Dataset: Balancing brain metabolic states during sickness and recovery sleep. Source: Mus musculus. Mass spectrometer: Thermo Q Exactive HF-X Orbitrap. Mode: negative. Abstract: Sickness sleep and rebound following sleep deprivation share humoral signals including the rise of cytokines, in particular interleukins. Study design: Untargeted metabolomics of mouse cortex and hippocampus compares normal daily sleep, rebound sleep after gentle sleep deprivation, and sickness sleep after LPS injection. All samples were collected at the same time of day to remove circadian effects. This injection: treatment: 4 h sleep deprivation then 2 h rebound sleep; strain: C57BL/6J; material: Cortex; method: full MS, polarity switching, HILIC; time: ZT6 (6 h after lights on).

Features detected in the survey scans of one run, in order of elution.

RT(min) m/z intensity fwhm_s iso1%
4.09 135.0441 1.3e6 16 5
4.09 123.0563 1.3e6 5 -
4.09 186.0785 1.2e6 6 -
4.09 149.0467 1.2e6 6 -
4.09 162.0672 1.1e6 7 -
4.09 105.0458 1.1e6 5 -
4.09 107.0443 1.1e6 6 -
4.09 110.0359 9.5e5 5 -
4.09 138.0672 9.4e5 6 -
4.09 82.0410 9.0e5 5 -
4.09 161.0465 8.9e5 5 -
4.09 173.0829 8.6e5 5 -
4.09 146.0723 8.3e5 7 -
4.09 108.0203 7.8e5 7 -
4.09 107.0250 7.1e5 8 -
4.09 172.9578 7.1e5 5 -
4.09 95.0250 6.9e5 6 -
4.09 187.0621 6.6e5 5 -
4.09 121.0406 6.3e5 6 -
4.09 173.0464 6.2e5 5 -
4.09 125.0355 5.8e5 5 -
4.09 201.0778 5.6e5 5 -
4.09 76.9700 5.4e5 18 -
4.09 184.0624 4.9e5 6 -
4.09 166.0618 4.8e5 6 -
4.09 137.0355 4.4e5 5 -
4.09 139.0512 4.1e5 5 -
4.09 112.0407 4.1e5 5 -
4.09 81.0458 3.9e5 5 -
4.09 185.0825 3.9e5 5 -
4.09 164.0828 3.8e5 5 -
4.09 111.0563 3.5e5 5 -
4.09 138.0308 3.3e5 7 -
4.09 183.0671 3.3e5 8 -
4.09 97.0406 3.3e5 5 -
4.09 127.0512 3.2e5 6 -
4.09 188.0934 3.2e5 5 -
4.09 159.0306 3.1e5 5 -
4.09 113.0356 3.0e5 6 -
4.09 147.0299 2.9e5 16 -
4.11 135.0504 3.7e6 12 3
4.11 288.0713 4.1e5 20 -
4.13 152.0022 6.5e5 12 -
4.13 466.1020 4.7e5 19 20
4.15 112.9855 9.0e5 21 -
4.15 134.0595 4.3e5 14 -
4.15 134.0507 3.3e5 17 -
4.17 143.1076 3.8e6 15 -
4.17 109.0406 2.5e6 5 -
4.17 132.0567 1.6e6 5 -
4.17 91.0301 1.6e6 5 -
4.17 120.0566 9.7e5 5 -
4.17 163.0622 8.8e5 5 -
4.17 136.0514 7.6e5 5 -
4.17 148.0515 7.2e5 5 -
4.17 105.0457 7.0e5 5 -
4.17 110.0359 5.8e5 5 -
4.17 150.0671 5.6e5 5 -
4.17 147.0675 5.0e5 6 -
4.17 157.0511 5.0e5 5 -
4.17 122.0359 4.9e5 5 -
4.19 129.0193 4.5e6 26 -
4.19 255.2329 3.3e6 23 -
4.19 75.0087 5.8e5 5 -
4.22 294.9933 5.4e5 46 -
4.22 372.9706 3.4e5 43 -
4.24 116.0352 5.0e5 17 -
4.26 135.0661 1.8e6 7 -
4.26 76.9700 5.8e5 18 -
4.28 73.0295 2.3e6 8 -
4.28 82.0410 4.4e5 9 -
4.30 161.0455 7.6e5 6 -
4.30 235.0394 4.9e5 17 -
4.34 112.0516 2.3e6 17 4
4.34 163.0625 3.0e5 5 -
4.34 130.0409 2.8e5 9 -
4.36 285.0744 1.6e6 16 9
4.36 315.0851 1.4e6 16 11
4.37 138.0196 3.5e6 8 -
4.41 143.1076 3.7e6 6 -
4.41 73.0295 2.2e6 6 -
4.43 71.0138 8.8e5 8 -
4.47 135.0530 3.4e5 5 -
4.47 161.0626 3.0e5 8 -
4.49 115.0400 1.0e6 7 -
4.49 69.0345 1.0e6 6 -
4.49 107.0362 8.8e5 5 -
4.49 135.0785 5.3e5 6 -
4.49 123.0216 3.8e5 11 -
4.51 73.0294 2.3e6 4 -
4.51 174.0407 1.5e6 4 -
4.51 166.9936 1.2e6 38 -
4.51 335.0791 5.8e5 25 -
4.51 72.9931 4.0e5 20 -
4.51 155.0098 3.4e5 18 -
4.52 143.1076 3.7e6 8 -
4.52 138.0195 3.6e6 4 -
4.52 255.2330 3.6e6 26 -
4.52 129.0920 2.8e6 15 -
4.52 239.0400 1.4e6 18 -
4.52 135.0625 8.1e5 12 -
4.52 383.0993 3.9e5 15 -
4.52 171.0427 3.5e5 7 -
4.54 71.0138 1.2e6 19 -
4.54 169.0981 8.2e5 80 -
4.54 354.1399 4.4e5 24 17
4.54 147.0298 3.7e5 27 -
4.56 126.9871 1.4e6 4 -
4.56 132.0566 6.1e5 4 -
4.56 120.0566 4.5e5 4 -
4.56 145.0519 3.6e5 6 -
4.56 105.0458 3.5e5 4 -
4.56 133.0519 3.3e5 9 -
4.56 107.0443 3.1e5 9 -
4.58 73.0294 2.2e6 7 -
4.58 96.9695 1.5e6 63 -
4.58 151.0400 7.6e5 78 -
4.58 171.0429 4.6e5 10 -
4.58 297.1528 3.0e5 29 -
4.58 166.0510 3.0e5 20 -
4.60 93.0345 4.2e6 37 -
4.60 171.1390 1.9e6 144 -
4.60 278.1292 1.7e6 13 12
4.60 174.0407 1.5e6 13 -
4.60 179.0560 9.5e5 20 7
4.60 112.9855 9.2e5 24 -
4.60 423.1852 8.1e5 11 20
4.60 161.0626 7.0e5 18 21
4.60 177.0224 5.4e5 16 -
4.60 94.9902 3.6e5 33 -
4.60 422.1888 3.6e5 11 -
4.60 238.0436 3.3e5 21 -
4.60 264.1088 3.1e5 10 -
4.62 85.0295 2.9e6 18 5
4.62 69.0345 2.1e6 15 6
4.62 271.1398 4.4e5 13 -
4.62 195.0873 4.3e5 15 -
4.64 181.0717 6.2e5 17 -
4.66 134.0491 1.4e6 25 -
4.66 109.0406 1.2e6 8 -
4.66 91.0301 8.4e5 7 -
4.66 125.9907 6.6e5 16 -
4.66 82.0410 5.6e5 6 -
4.66 136.0514 5.4e5 4 -
4.66 405.1243 4.8e5 13 -
4.66 96.9773 4.4e5 9 -
4.66 145.0519 4.0e5 4 -
4.66 148.0516 3.8e5 10 -
4.66 163.0625 3.8e5 4 -
4.66 107.0443 3.7e5 4 -
4.66 118.0410 2.9e5 4 -
4.67 138.0195 3.6e6 9 -
4.67 89.0244 3.2e6 33 -
4.67 253.1292 1.0e6 20 11
4.67 79.9573 8.0e5 8 -
4.67 106.9807 6.1e5 18 -
4.69 195.0444 3.4e5 20 -
4.69 86.0247 3.3e5 184 -
4.73 111.0199 3.0e6 6 -
4.75 143.1076 4.0e6 12 -
4.75 73.0294 2.3e6 9 -
4.75 123.0216 7.1e5 20 -
4.77 336.0792 9.6e5 21 12
4.77 135.0792 7.1e5 9 -
4.77 317.0181 5.6e5 16 7
4.79 76.9700 6.5e5 17 -
4.79 135.0800 5.0e5 3 -
4.79 315.0028 4.9e5 26 -
4.79 169.0869 4.1e5 298 -
4.79 144.0301 3.5e5 30 -
4.81 103.0148 3.6e5 5 -
4.84 369.0608 2.4e6 16 11
4.84 115.0400 9.7e5 22 -
4.84 119.0349 4.7e5 33 -
4.84 454.1501 3.8e5 19 20
4.84 387.1216 2.9e5 17 -
4.86 91.0301 5.0e5 5 -
4.88 106.0410 3.6e6 6 -
4.88 85.0295 1.4e6 23 -
4.88 79.9573 4.6e5 7 -
4.88 123.0216 4.3e5 8 -
4.90 143.1076 3.8e6 11 -
4.90 73.0294 2.3e6 12 -
4.90 96.9773 4.1e5 19 -
4.92 135.0312 7.5e5 5 -
4.92 107.0362 6.7e5 7 -
4.92 245.0778 5.1e5 16 11
4.92 110.0246 4.2e5 23 -
4.96 76.9700 5.8e5 11 -
4.97 129.0193 4.3e6 6 -
4.97 103.0148 3.9e6 16 2
4.97 255.2329 3.3e6 24 -
4.97 112.9855 8.7e5 15 -
4.99 109.0406 1.4e6 5 -
4.99 91.0301 8.1e5 5 -
4.99 75.0087 7.5e5 41 -
4.99 82.0410 6.2e5 5 -
4.99 136.0515 4.4e5 5 -
4.99 120.0566 4.3e5 6 -
4.99 111.0563 4.3e5 5 -
